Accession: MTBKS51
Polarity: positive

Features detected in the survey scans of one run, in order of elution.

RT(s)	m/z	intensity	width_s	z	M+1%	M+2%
1056	466.415	9.4e1	6	-	-	-
1056	683.576	6.3e1	4	-	-	-
1056	359.233	5.4e1	10	-	-	-
1056	761.576	5.1e1	3	-	-	-
1056	749.512	4.8e1	5	-	-	-
1056	482.822	4.6e1	4	-	-	-
1056	403.306	4.5e1	3	-	-	-
1057	519.439	1.2e2	8	-	-	-
1057	415.300	1.1e2	6	-	-	-
1057	781.177	1.0e2	3	-	-	-
1057	790.233	1.0e2	4	1	72	61
1057	371.280	8.6e1	14	-	-	-
1057	689.521	8.2e1	5	-	-	-
1057	397.347	7.3e1	4	-	-	-
1057	385.290	6.7e1	11	-	-	-
1057	417.309	6.5e1	5	-	-	-
1057	744.565	6.4e1	7	-	-	-
1057	783.168	6.2e1	2	-	-	-
1057	718.693	6.1e1	8	-	-	-
1057	327.249	4.4e1	6	-	-	-
1057	473.354	1.2e2	4	-	-	-
1057	217.106	1.2e2	45	-	-	-
1057	532.469	1.1e2	19	-	-	-
1057	621.600	9.1e1	12	-	-	-
1057	407.328	9.1e1	11	-	-	-
1057	619.445	8.7e1	8	-	-	-
1057	471.359	6.0e1	6	-	-	-
1057	430.324	4.2e1	9	-	-	-
1057	884.689	3.7e1	5	-	-	-
1058	429.313	9.7e1	19	-	-	-
1058	661.496	8.6e1	11	-	-	-
1058	399.308	7.4e1	8	-	-	-
1058	547.372	7.3e1	6	-	-	-
1058	707.474	5.3e1	4	-	-	-
1058	570.578	4.4e1	5	-	-	-
1058	688.637	1.0e2	4	-	-	-
1058	501.407	8.8e1	3	-	-	-
1058	667.568	8.3e1	8	-	-	-
1058	577.381	7.5e1	6	-	-	-
1058	898.734	5.3e1	4	-	-	-
1058	824.683	4.2e1	5	-	-	-
1058	750.515	4.2e1	4	-	-	-
1059	603.529	1.2e2	5	-	-	-
1059	545.456	1.2e2	6	-	-	-
1059	668.575	9.4e1	6	-	-	-
1059	669.568	7.8e1	6	-	-	-
1059	437.369	7.1e1	9	-	-	-
1059	444.338	5.6e1	6	-	-	-
1059	689.668	4.0e1	4	-	-	-
1059	569.459	1.0e2	7	-	-	-
1059	577.532	9.7e1	3	-	-	-
1059	540.430	8.8e1	8	-	-	-
1059	627.527	8.8e1	6	-	-	-
1059	449.375	8.3e1	9	-	-	-
1059	754.654	7.5e1	5	-	-	-
1059	623.616	7.3e1	7	-	-	-
1059	554.444	6.1e1	5	-	-	-
1059	587.354	5.5e1	5	-	-	-
1060	593.560	1.1e2	3	-	-	-
1060	676.637	1.1e2	4	-	-	-
1060	635.597	9.6e1	4	-	-	-
1060	726.620	9.3e1	3	-	-	-
1060	476.410	7.5e1	6	-	-	-
1060	659.613	5.2e1	6	-	-	-
1060	691.521	5.1e1	3	-	-	-
1060	906.230	4.3e1	3	-	-	-
1060	403.296	3.7e1	3	-	-	-
1060	582.576	1.2e2	9	-	-	-
1060	479.424	1.1e2	11	-	-	-
1060	624.621	1.1e2	7	-	-	-
1060	478.422	1.1e2	11	-	-	-
1060	610.509	8.2e1	7	-	-	-
1060	391.287	8.0e1	7	-	-	-
1060	516.434	8.0e1	5	-	-	-
1060	380.329	7.7e1	10	-	-	-
1060	666.671	5.7e1	4	-	-	-
1060	716.682	5.0e1	4	-	-	-
1060	744.711	3.5e1	6	-	-	-
1060	855.658	3.4e1	5	-	-	-
1060	527.536	3.3e1	6	-	-	-
1061	547.474	1.2e2	4	-	-	-
1061	411.355	9.0e1	13	-	-	-
1061	595.471	8.8e1	6	-	-	-
1061	652.654	8.3e1	6	-	-	-
1061	474.381	7.7e1	11	-	-	-
1061	488.391	7.3e1	6	-	-	-
1061	666.573	6.3e1	5	-	-	-
1061	457.347	5.5e1	9	-	-	-
1061	832.221	5.4e1	3	-	-	-
1061	525.399	4.1e1	4	-	-	-
1061	477.402	1.1e2	8	-	-	-
1061	596.491	1.0e2	8	-	-	-
1061	511.486	8.9e1	24	-	-	-
1061	597.604	6.1e1	3	-	-	-
1061	229.142	6.0e1	17	-	-	-
1061	486.385	5.6e1	4	-	-	-
1062	506.452	1.2e2	19	-	-	-
1062	629.533	1.2e2	11	-	-	-
1062	461.370	1.1e2	6	-	-	-
1062	745.577	5.6e1	5	-	-	-
1062	766.657	5.5e1	4	1	66	-
1062	611.181	4.2e1	7	-	-	-
1062	557.459	1.2e2	6	-	-	-
1062	674.637	1.2e2	11	-	-	-
1062	575.513	1.1e2	8	-	-	-
1062	613.510	1.0e2	6	-	-	-
1062	501.397	9.6e1	6	-	-	-
1062	654.569	9.6e1	13	-	-	-
1062	423.355	8.4e1	4	-	-	-
1062	422.358	7.7e1	14	-	-	-
1062	611.170	4.7e1	6	-	-	-
1063	561.495	1.2e2	9	-	-	-
1063	451.392	1.2e2	10	-	-	-
1063	492.437	1.2e2	36	-	-	-
1063	577.522	1.2e2	4	-	-	-
1063	598.510	1.2e2	4	-	-	-
1063	609.592	1.1e2	11	-	-	-
1063	450.390	8.3e1	12	-	-	-
1063	395.336	8.3e1	21	-	-	-
1063	408.352	8.2e1	9	-	-	-
1063	512.513	7.0e1	9	-	-	-
1063	616.447	6.4e1	3	-	-	-
1063	907.244	3.9e1	5	-	-	-
1063	589.521	1.2e2	12	-	-	-
1063	682.597	9.1e1	4	-	-	-
1063	462.390	8.0e1	20	-	-	-
1063	498.491	7.0e1	3	-	-	-
1064	577.531	1.2e2	6	-	-	-
1064	424.358	1.2e2	4	-	-	-
1064	453.401	1.1e2	8	-	-	-
1064	595.483	1.1e2	5	-	-	-
1064	558.476	1.1e2	2	-	-	-
1064	621.585	1.1e2	5	-	-	-
1064	447.354	9.7e1	15	-	-	-
1064	715.586	8.7e1	4	-	-	-
1064	686.638	7.9e1	5	-	-	-
1064	391.282	7.8e1	7	-	-	-
1064	512.504	7.6e1	10	-	-	-
1064	651.644	7.1e1	5	-	-	-
1064	583.583	6.3e1	10	-	-	-
1064	471.361	6.0e1	5	-	-	-
1064	381.324	4.6e1	5	-	-	-
1064	352.306	4.2e1	8	-	-	-
1064	545.465	1.2e2	6	-	-	-
1064	419.328	1.2e2	7	-	-	-
1064	499.395	1.1e2	18	-	-	-
1064	466.420	1.1e2	7	-	-	-
1064	631.572	9.3e1	5	-	-	-
1064	669.560	9.1e1	4	-	-	-
1064	639.526	7.5e1	9	-	-	-
1064	675.517	7.5e1	8	-	-	-
1064	435.363	7.1e1	7	-	-	-
1064	215.127	6.8e1	21	-	-	-
1064	541.541	5.5e1	5	-	-	-
1064	554.433	5.3e1	4	-	-	-
1065	473.367	1.2e2	6	-	-	-
1065	649.612	1.1e2	6	-	-	-
1065	481.433	1.1e2	22	-	-	-
1065	559.481	1.0e2	7	-	-	-
1065	467.418	1.0e2	15	-	-	-
1065	461.378	9.9e1	4	-	-	-
1065	409.344	9.7e1	6	-	-	-
1065	495.451	9.3e1	4	-	-	-
1065	526.529	8.8e1	5	-	-	-
1065	541.435	8.6e1	9	-	-	-
1065	655.554	8.4e1	5	-	-	-
1065	502.419	8.1e1	15	-	-	-
1065	747.572	7.9e1	4	-	-	-
1065	610.175	7.6e1	5	-	-	-
1065	417.310	7.4e1	4	-	-	-
1065	291.254	7.1e1	11	-	-	-
1065	354.283	5.6e1	8	-	-	-
1065	532.354	5.4e1	4	-	-	-
1065	554.542	1.2e2	8	-	-	-
1065	599.502	1.2e2	10	-	-	-
1065	607.577	1.1e2	8	-	-	-
1065	433.346	1.1e2	8	-	-	-
1065	568.565	1.1e2	8	-	-	-
1065	459.347	1.1e2	7	-	-	-
1065	544.458	1.0e2	5	-	-	-
1065	490.419	1.0e2	6	-	-	-
1065	568.465	9.2e1	3	-	-	-
1065	431.327	8.9e1	8	-	-	-
1065	397.340	8.6e1	14	-	-	-
1065	555.453	7.8e1	4	-	-	-
1065	680.681	6.9e1	3	-	-	-
1065	906.240	5.8e1	6	1	80	-
1065	498.497	5.4e1	4	-	-	-
1065	799.634	5.3e1	3	-	-	-
1065	969.611	4.8e1	5	-	-	-
1065	773.611	4.8e1	2	-	-	-
1065	612.176	4.7e1	4	-	-	-
1065	982.246	4.2e1	4	-	-	-
1066	545.458	1.2e2	6	-	-	-
1066	547.482	1.2e2	6	-	-	-
1066	597.492	1.1e2	12	-	-	-
1066	421.345	1.1e2	27	-	-	-
1066	489.406	1.1e2	6	-	-	-
1066	515.416	1.1e2	20	-	-	-
1066	626.550	9.3e1	7	-	-	-
